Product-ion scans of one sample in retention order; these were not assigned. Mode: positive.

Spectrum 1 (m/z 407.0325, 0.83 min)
117.040: 13%
119.019: 9%
127.024: 13%
145.035: 37%
157.071: 7%
185.066: 21%
189.024: 12%
195.050: 41%
211.045: 11%
213.061: 20%
215.016: 100%
239.040: 27%
257.050: 13%
301.040: 7%

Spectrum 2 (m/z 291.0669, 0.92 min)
97.029: 2%
129.055: 8%
156.981: 4%
159.028: 100%
174.991: 13%
190.987: 3%
193.002: 6%
198.077: 2%
205.002: 4%
208.997: 3%
247.013: 2%
291.070: 10%

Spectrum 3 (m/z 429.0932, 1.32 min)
118.972: 5%
120.987: 4%
132.987: 3%
147.039: 11%
161.018: 50%
175.034: 8%
191.029: 10%
217.047: 2%
229.101: 8%
237.000: 5%
237.034: 100%

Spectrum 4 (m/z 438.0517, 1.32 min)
90.948: 46%
130.979: 22%
159.010: 22%
176.013: 22%
194.024: 35%
203.000: 36%
219.968: 29%
220.003: 100%
245.982: 29%
247.997: 23%
259.997: 24%
290.045: 40%
319.983: 74%
321.998: 29%

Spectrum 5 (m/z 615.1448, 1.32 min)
114.971: 21%
129.023: 25%
132.981: 38%
147.033: 20%
150.991: 30%
190.986: 28%
205.038: 13%
208.997: 38%
231.017: 28%
249.028: 100%
267.039: 11%
307.033: 66%
347.064: 13%
423.082: 35%

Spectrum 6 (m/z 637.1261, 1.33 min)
154.963: 16%
181.014: 14%
223.062: 57%
252.999: 44%
271.010: 72%
293.030: 48%
307.046: 22%
311.041: 100%
325.056: 14%
329.016: 12%
369.047: 93%
383.061: 16%
387.058: 18%
445.066: 90%

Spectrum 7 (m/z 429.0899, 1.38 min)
118.972: 8%
120.988: 6%
132.987: 5%
147.039: 13%
161.018: 54%
175.034: 7%
191.029: 10%
217.047: 10%
229.101: 7%
236.999: 13%
237.034: 100%
249.074: 4%
267.084: 5%

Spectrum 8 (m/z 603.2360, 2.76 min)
136.984: 2%
185.042: 4%
187.112: 2%
201.127: 2%
215.031: 23%
233.042: 6%
247.058: 5%
265.068: 4%
427.121: 100%

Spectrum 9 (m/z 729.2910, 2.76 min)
190.140: 3%
201.130: 3%
210.812: 3%
217.047: 100%
228.054: 4%
373.183: 21%
379.099: 60%
435.318: 3%
499.753: 3%
593.196: 3%
653.553: 3%
680.998: 3%

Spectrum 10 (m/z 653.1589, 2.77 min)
98.976: 15%
158.997: 36%
185.012: 19%
201.007: 17%
219.017: 69%
237.028: 19%
261.028: 100%
279.038: 69%
321.049: 49%
385.080: 20%
469.102: 25%
487.114: 14%
511.110: 12%
607.154: 35%

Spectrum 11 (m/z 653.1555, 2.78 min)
98.976: 20%
158.996: 33%
185.013: 16%
201.007: 18%
219.018: 58%
237.028: 25%
261.028: 100%
265.039: 15%
279.039: 64%
321.049: 41%
411.199: 35%
469.103: 23%
511.112: 15%
607.153: 32%

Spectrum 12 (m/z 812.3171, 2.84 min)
149.060: 7%
177.054: 26%
191.070: 15%
195.065: 13%
209.081: 100%
227.091: 2%

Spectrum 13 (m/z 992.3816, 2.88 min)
149.060: 7%
177.055: 21%
191.070: 15%
195.065: 13%
209.081: 100%
227.091: 2%

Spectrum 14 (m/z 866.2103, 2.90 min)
177.054: 20%
191.070: 34%
195.065: 15%
209.081: 100%
263.971: 27%
275.992: 12%
294.004: 17%
298.014: 11%
304.004: 13%
307.997: 69%
322.013: 14%
340.024: 11%
410.029: 73%
520.087: 12%

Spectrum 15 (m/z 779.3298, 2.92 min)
301.126: 19%
373.183: 100%
429.137: 16%

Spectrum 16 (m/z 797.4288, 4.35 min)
81.034: 4%
91.947: 5%
107.086: 4%
137.059: 4%
140.976: 4%
217.055: 4%
429.356: 5%
469.204: 20%
474.437: 4%
569.291: 13%
763.464: 6%
797.431: 100%

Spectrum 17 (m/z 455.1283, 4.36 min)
197.021: 21%
198.029: 15%
199.036: 10%
229.047: 100%
230.055: 3%
231.062: 19%
345.072: 3%
373.068: 18%
377.099: 9%
405.094: 25%
409.123: 3%
423.105: 11%
437.120: 32%
455.131: 12%

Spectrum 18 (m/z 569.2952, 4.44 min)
109.102: 4%
195.100: 4%
236.102: 4%
242.229: 3%
243.035: 4%
251.125: 18%
307.153: 10%
462.509: 4%
479.261: 100%
569.290: 52%

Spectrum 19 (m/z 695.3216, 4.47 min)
95.085: 4%
97.029: 5%
106.052: 4%
119.086: 4%
127.865: 4%
147.117: 4%
163.112: 4%
198.897: 4%
287.361: 4%
467.189: 13%
469.205: 13%
496.370: 4%
509.722: 4%
695.318: 100%

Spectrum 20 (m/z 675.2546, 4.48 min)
259.205: 2%
351.251: 1%
420.034: 1%
445.193: 1%
495.165: 1%
497.183: 15%
555.184: 4%
616.215: 2%
643.238: 9%
644.247: 11%
645.237: 2%
657.255: 11%
660.242: 5%
675.251: 100%

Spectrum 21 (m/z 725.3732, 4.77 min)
81.070: 5%
114.925: 5%
193.122: 7%
206.986: 6%
231.921: 6%
271.060: 6%
279.255: 5%
298.083: 6%
465.208: 12%
501.229: 21%
644.387: 6%
721.542: 6%
725.371: 100%

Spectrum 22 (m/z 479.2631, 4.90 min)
91.055: 2%
91.952: 3%
118.963: 2%
195.099: 7%
236.249: 2%
251.126: 15%
307.152: 13%
469.758: 3%
479.262: 100%

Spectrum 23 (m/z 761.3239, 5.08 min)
98.976: 19%
158.996: 37%
170.996: 51%
189.007: 15%
201.007: 16%
219.017: 16%
261.028: 54%
275.043: 26%
279.039: 35%
293.054: 62%
317.178: 24%
321.049: 100%
455.108: 29%
715.321: 17%

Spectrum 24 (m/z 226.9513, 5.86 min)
84.960: 3%
90.977: 100%
97.065: 2%
107.050: 3%
114.956: 2%
121.065: 8%
131.049: 4%
135.044: 5%
144.992: 3%
149.060: 15%
158.964: 9%
177.054: 25%
195.065: 18%
209.081: 14%

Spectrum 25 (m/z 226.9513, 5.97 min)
84.960: 2%
90.977: 100%
107.049: 2%
121.065: 7%
131.049: 3%
135.044: 5%
144.992: 2%
149.060: 17%
158.964: 8%
161.970: 2%
163.003: 2%
177.055: 23%
195.065: 14%
209.081: 11%

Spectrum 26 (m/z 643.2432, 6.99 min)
439.138: 4%
441.191: 14%
453.158: 3%
467.172: 6%
468.179: 7%
469.186: 8%
495.164: 3%
496.171: 17%
555.223: 33%
583.219: 100%
587.256: 2%
611.213: 3%
615.246: 5%
643.246: 72%

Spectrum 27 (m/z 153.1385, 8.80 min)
79.997: 1%
88.005: 1%
89.002: 13%
98.008: 3%
100.014: 1%
101.012: 3%
111.092: 1%
112.018: 5%
112.087: 1%
117.960: 6%
118.967: 1%
135.970: 3%
140.975: 2%
153.139: 100%

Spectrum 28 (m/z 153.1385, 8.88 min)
79.997: 1%
88.005: 1%
89.003: 13%
92.006: 1%
98.008: 3%
100.015: 1%
101.012: 3%
112.018: 4%
112.087: 1%
117.960: 6%
118.968: 1%
135.970: 3%
140.975: 2%
153.139: 100%

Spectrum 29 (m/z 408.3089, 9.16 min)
81.019: 94%
94.027: 44%
108.042: 7%
136.073: 8%
150.089: 21%
164.105: 18%
178.120: 20%
192.136: 14%
206.151: 16%
220.167: 7%
221.174: 25%
248.162: 9%
250.177: 100%
266.172: 27%

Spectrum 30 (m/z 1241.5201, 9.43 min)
256.295: 6%
533.257: 10%
561.252: 17%
621.271: 100%
965.755: 6%
1181.735: 6%

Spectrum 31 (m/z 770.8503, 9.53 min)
90.977: 42%
128.173: 3%
134.886: 2%
158.964: 63%
226.951: 100%
294.937: 4%
309.134: 3%
362.926: 20%
366.747: 3%
430.912: 7%
504.027: 3%
539.274: 2%

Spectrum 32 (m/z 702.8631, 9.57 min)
90.977: 43%
158.964: 62%
226.951: 100%
294.939: 4%
362.926: 14%
430.915: 4%

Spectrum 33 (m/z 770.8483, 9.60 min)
90.977: 47%
158.964: 53%
226.951: 100%
294.938: 3%
362.928: 12%
430.915: 8%
576.713: 2%

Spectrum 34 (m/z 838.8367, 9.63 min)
90.977: 34%
158.964: 55%
226.951: 100%
294.939: 2%
309.112: 2%
362.927: 18%
430.914: 12%

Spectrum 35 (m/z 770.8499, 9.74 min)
90.977: 41%
158.964: 55%
226.951: 100%
294.940: 2%
362.926: 17%
430.914: 6%

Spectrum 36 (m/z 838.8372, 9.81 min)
90.977: 36%
158.964: 56%
226.951: 100%
294.939: 4%
362.926: 21%
430.912: 11%
498.899: 2%

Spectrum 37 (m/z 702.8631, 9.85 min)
90.977: 42%
158.964: 55%
226.951: 100%
294.938: 3%
362.926: 17%
430.913: 3%

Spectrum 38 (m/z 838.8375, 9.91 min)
90.977: 31%
158.964: 54%
226.951: 100%
294.939: 3%
362.926: 19%
430.913: 12%

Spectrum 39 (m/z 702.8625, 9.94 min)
90.977: 46%
158.964: 60%
226.951: 100%
294.938: 4%
362.926: 15%
430.912: 4%

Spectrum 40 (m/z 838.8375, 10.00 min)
90.977: 36%
158.964: 55%
226.951: 100%
294.939: 4%
362.926: 23%
430.913: 12%

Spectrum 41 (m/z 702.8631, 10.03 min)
90.977: 42%
158.964: 54%
226.951: 100%
294.939: 4%
362.926: 17%
430.913: 3%

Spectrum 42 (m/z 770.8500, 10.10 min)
90.977: 44%
158.964: 58%
226.951: 100%
362.926: 15%
430.912: 6%

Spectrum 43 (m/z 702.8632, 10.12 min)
90.977: 44%
158.964: 56%
226.951: 100%
294.937: 3%
362.926: 17%
430.912: 4%

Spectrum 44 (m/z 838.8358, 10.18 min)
90.977: 37%
158.964: 55%
226.951: 100%
294.938: 4%
362.926: 21%
430.913: 16%

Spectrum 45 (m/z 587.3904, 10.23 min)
80.067: 3%
172.941: 5%
249.110: 13%
303.713: 4%
305.137: 5%
335.842: 4%
339.290: 8%
343.035: 4%
587.393: 100%

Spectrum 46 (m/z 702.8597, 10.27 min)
90.977: 44%
158.964: 58%
226.951: 100%
294.939: 4%
362.926: 16%
430.915: 3%

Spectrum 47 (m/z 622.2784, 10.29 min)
447.218: 7%
475.213: 35%
476.219: 11%
477.230: 7%
503.207: 18%
534.260: 5%
535.232: 30%
562.259: 18%
563.266: 33%
590.250: 12%
593.276: 9%
594.280: 6%
607.252: 10%
622.278: 100%

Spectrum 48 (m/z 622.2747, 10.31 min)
304.744: 6%
424.837: 6%
447.220: 7%
462.202: 6%
475.212: 29%
476.217: 10%
503.211: 15%
535.237: 21%
562.255: 22%
563.269: 16%
590.242: 7%
594.293: 6%
607.252: 8%
622.278: 100%

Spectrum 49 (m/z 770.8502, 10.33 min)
90.977: 43%
158.964: 55%
226.951: 100%
294.940: 3%
362.926: 19%
430.912: 8%

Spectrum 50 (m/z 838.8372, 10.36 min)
90.977: 33%
158.964: 52%
226.951: 100%
294.940: 4%
362.926: 19%
430.913: 13%

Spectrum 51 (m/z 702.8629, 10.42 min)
90.977: 43%
158.964: 56%
226.951: 100%
294.939: 4%
362.926: 16%
430.912: 3%

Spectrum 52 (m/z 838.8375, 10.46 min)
90.977: 33%
158.964: 53%
226.951: 100%
294.939: 4%
362.926: 22%
430.913: 14%

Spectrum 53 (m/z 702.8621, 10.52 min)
90.977: 42%
158.964: 55%
226.951: 100%
294.938: 3%
362.926: 16%
430.914: 4%

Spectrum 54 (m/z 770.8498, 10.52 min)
90.977: 43%
158.964: 52%
226.951: 100%
294.938: 3%
362.926: 17%
430.913: 9%

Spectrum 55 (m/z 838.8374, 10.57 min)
90.977: 36%
158.964: 53%
226.951: 100%
294.938: 4%
362.927: 17%
430.914: 13%

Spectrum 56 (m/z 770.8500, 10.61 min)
90.977: 41%
158.964: 50%
226.951: 100%
294.939: 3%
362.926: 17%
430.913: 6%

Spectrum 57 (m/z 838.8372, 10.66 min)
90.977: 35%
158.964: 50%
226.951: 100%
294.937: 2%
362.926: 17%
430.913: 12%

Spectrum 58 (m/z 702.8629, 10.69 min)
90.977: 44%
158.964: 57%
226.951: 100%
294.939: 4%
362.926: 17%
430.914: 3%

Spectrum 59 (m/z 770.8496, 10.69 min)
90.977: 41%
158.964: 55%
226.951: 100%
362.926: 17%
430.913: 6%

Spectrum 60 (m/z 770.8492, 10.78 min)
90.977: 44%
158.964: 55%
226.951: 100%
294.941: 3%
309.099: 2%
362.926: 19%
430.913: 7%

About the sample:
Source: Stachytarpheta cayennensis
Acquired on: Q Exactive
Latitude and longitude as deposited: 21.63 N, 158.05 W
Material: plant
Method: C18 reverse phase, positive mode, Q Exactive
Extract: methanol-water (4:1)
Data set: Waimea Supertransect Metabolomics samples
